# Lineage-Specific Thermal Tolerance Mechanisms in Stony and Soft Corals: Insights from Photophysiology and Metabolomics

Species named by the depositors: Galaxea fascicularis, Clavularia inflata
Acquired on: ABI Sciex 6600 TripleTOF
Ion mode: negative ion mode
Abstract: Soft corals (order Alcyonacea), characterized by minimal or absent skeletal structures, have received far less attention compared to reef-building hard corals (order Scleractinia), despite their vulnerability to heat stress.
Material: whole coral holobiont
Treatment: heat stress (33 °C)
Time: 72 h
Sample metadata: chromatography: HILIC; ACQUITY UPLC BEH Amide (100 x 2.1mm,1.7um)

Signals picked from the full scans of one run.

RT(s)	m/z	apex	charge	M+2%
391	341.109	1.5e6	1	-
391	401.130	9.8e5	-	-
391	149.995	6.2e6	-	-
391	273.038	3.4e6	-	-
392	82.041	4.5e6	-	-
392	126.971	3.4e6	-	-
393	106.041	6.4e6	-	-
393	136.052	6.9e5	-	-
393	132.030	5.1e5	-	-
394	99.020	9.1e6	-	-
395	90.010	2.0e6	-	-
395	118.005	1.2e6	-	-
395	159.894	5.4e5	-	-
395	240.871	5.1e6	-	-
395	238.870	3.5e6	-	-
395	237.871	3.4e6	-	-
395	234.872	2.8e6	-	-
395	236.871	2.0e6	-	-
395	239.871	1.9e6	-	-
395	242.873	1.9e6	-	-
395	503.162	1.0e6	-	-
395	160.893	6.5e5	-	-
396	162.894	9.6e5	-	-
396	156.895	5.5e5	-	-
397	99.020	9.5e6	-	-
397	106.041	6.2e6	-	-
397	110.036	4.3e6	-	-
397	112.015	3.3e6	-	-
397	168.032	6.3e5	-	-
398	163.025	6.5e6	1	2
398	122.036	1.6e6	-	-
398	463.012	8.7e5	-	-
398	180.030	7.2e5	-	-
398	164.035	5.6e5	-	-
399	141.017	7.9e6	-	-
399	82.041	4.8e6	1	-
399	299.006	1.1e6	-	-
399	365.032	1.5e6	-	-
399	613.008	7.3e5	1	35
399	247.500	5.7e5	-	-
402	749.236	9.4e5	1	-
402	628.986	6.8e5	-	-
402	531.005	5.9e5	1	-
403	112.015	3.1e6	-	-
403	135.031	1.8e6	-	-
403	359.015	9.1e5	-	-
403	343.037	6.5e5	1	29
403	133.052	8.9e5	-	-
404	236.990	9.2e5	-	-
405	82.041	4.4e6	-	-
405	117.929	1.4e6	-	-
405	424.960	6.8e5	-	-
405	183.031	5.9e5	-	-
405	114.934	5.5e5	-	-
405	506.963	5.2e5	-	-
405	195.906	3.0e6	-	-
405	200.945	1.9e6	-	-
405	260.954	1.6e6	-	-
405	282.948	1.2e6	-	-
405	342.957	7.8e5	-	-
405	276.931	7.6e5	-	-
406	79.030	4.5e6	-	-
406	191.020	9.1e5	-	-
406	110.000	8.1e5	-	-
406	79.957	5.7e5	-	-
407	276.918	5.4e5	-	-
407	352.823	5.2e5	-	-
407	259.840	1.0e7	-	-
407	236.884	6.1e6	-	-
407	314.864	5.5e6	-	-
407	336.859	4.7e6	-	-
407	434.814	4.0e6	-	-
407	456.811	4.0e6	-	-
407	179.883	3.1e6	-	-
407	330.842	2.9e6	-	-
407	118.942	2.2e6	-	-
407	450.792	2.0e6	-	-
407	576.756	2.0e6	-	-
407	218.905	1.5e6	-	-
407	336.846	1.1e6	-	-
407	436.810	1.0e6	-	-
407	316.861	9.9e5	-	-
407	178.913	8.1e5	-	-
407	838.624	6.6e5	-	-
407	338.855	6.4e5	-	-
408	106.041	6.7e6	-	-
408	176.917	6.6e6	-	-
408	195.927	2.9e6	-	-
408	178.951	2.9e6	1	22
408	79.957	2.0e6	-	-
408	205.000	1.9e6	-	-
408	254.895	1.7e6	-	-
408	100.004	1.6e6	-	-
408	734.650	1.1e6	-	-
408	360.805	9.3e5	-	-
408	254.950	7.0e5	-	-
408	276.842	6.6e5	-	-
408	292.896	6.3e5	-	-
409	358.841	4.3e6	-	-
409	380.823	3.4e6	-	-
409	112.015	3.4e6	-	-
409	82.030	3.2e6	-	-
409	358.828	3.2e6	-	-
409	109.041	2.1e6	-	-
409	374.806	1.5e6	-	-
409	598.734	1.4e6	-	-
409	96.965	1.3e6	-	-
409	614.705	1.1e6	-	-
409	494.755	8.1e5	-	-
409	691.680	6.3e5	-	-
409	150.998	5.8e5	-	-
409	360.825	5.3e5	-	-
409	762.648	4.0e6	-	-
409	740.670	2.9e6	-	-
409	784.627	2.3e6	1	-
409	620.717	1.9e6	-	-
409	122.036	1.8e6	-	-
409	642.699	1.6e6	-	-
409	773.637	1.5e6	-	-
409	904.577	1.5e6	-	-
409	882.596	1.4e6	-	-
409	1046.504	1.3e6	-	-
409	778.619	1.2e6	-	-
409	781.622	1.1e6	1	-
409	636.688	1.1e6	-	-
409	912.563	1.0e6	-	-
409	926.558	9.6e5	-	-
409	792.614	9.4e5	-	-
409	713.660	8.7e5	-	-
409	121.004	8.5e5	-	-
409	1035.516	8.4e5	-	-
409	923.550	8.0e5	-	-
409	763.642	7.1e5	-	-
409	639.689	6.9e5	-	-
409	890.580	6.1e5	-	-
409	774.630	6.0e5	-	-
409	841.595	5.7e5	-	-
409	1062.479	5.7e5	-	-
409	710.654	5.7e5	-	-
409	748.652	5.2e5	-	-
409	702.669	5.2e5	-	-
409	658.670	5.1e5	-	-
410	99.020	1.0e7	-	-
410	500.775	8.2e6	-	-
410	91.030	7.2e6	-	-
410	82.041	4.8e6	-	-
410	522.757	4.2e6	-	-
410	158.925	3.4e6	-	-
410	320.882	2.5e6	-	-
410	718.690	1.9e6	-	-
410	176.934	1.8e6	-	-
410	1002.547	1.8e6	-	-
410	175.937	1.6e6	1	-
410	893.586	1.3e6	-	-
410	159.938	1.2e6	-	-
410	380.810	1.1e6	-	-
410	915.564	9.4e5	-	-
410	78.958	8.1e5	-	-
410	759.640	7.4e5	-	-
410	631.703	6.4e5	-	-
410	122.000	6.2e5	-	-
410	852.584	6.1e5	-	-
410	590.703	5.7e5	-	-
410	879.590	5.6e5	-	-
410	795.616	5.5e5	-	-
410	516.741	5.3e5	-	-
410	1068.489	5.2e5	-	-
410	78.959	5.1e5	-	-
411	316.869	6.1e6	-	-
411	87.020	5.6e6	-	-
411	298.859	5.3e6	1	-
411	115.051	2.7e6	-	-
411	109.004	1.2e6	-	-
411	249.877	9.8e5	-	-
411	800.600	7.6e5	-	-
411	806.609	7.1e5	-	-
411	653.686	6.9e5	-	-
411	541.723	6.2e5	-	-
411	268.857	5.9e5	-	-
411	661.670	5.8e5	-	-
411	538.720	5.7e5	-	-
411	530.731	5.3e5	-	-
411	342.864	3.3e6	1	10
411	544.736	8.7e5	-	-
411	271.858	8.0e5	-	-
411	223.976	7.0e5	-	-
412	79.030	4.3e6	-	-
412	282.856	3.1e6	-	-
412	566.707	7.0e5	-	-
412	429.125	6.8e5	-	-
412	402.791	6.0e5	-	-
412	424.787	5.5e5	-	-
413	364.859	1.2e6	-	-
413	238.871	1.0e6	-	-
413	237.871	8.8e5	-	-
413	234.872	7.0e5	-	-
413	239.871	6.2e5	-	-
413	424.868	1.5e6	1	17
413	240.871	1.2e6	-	-
413	440.845	7.2e5	-	-
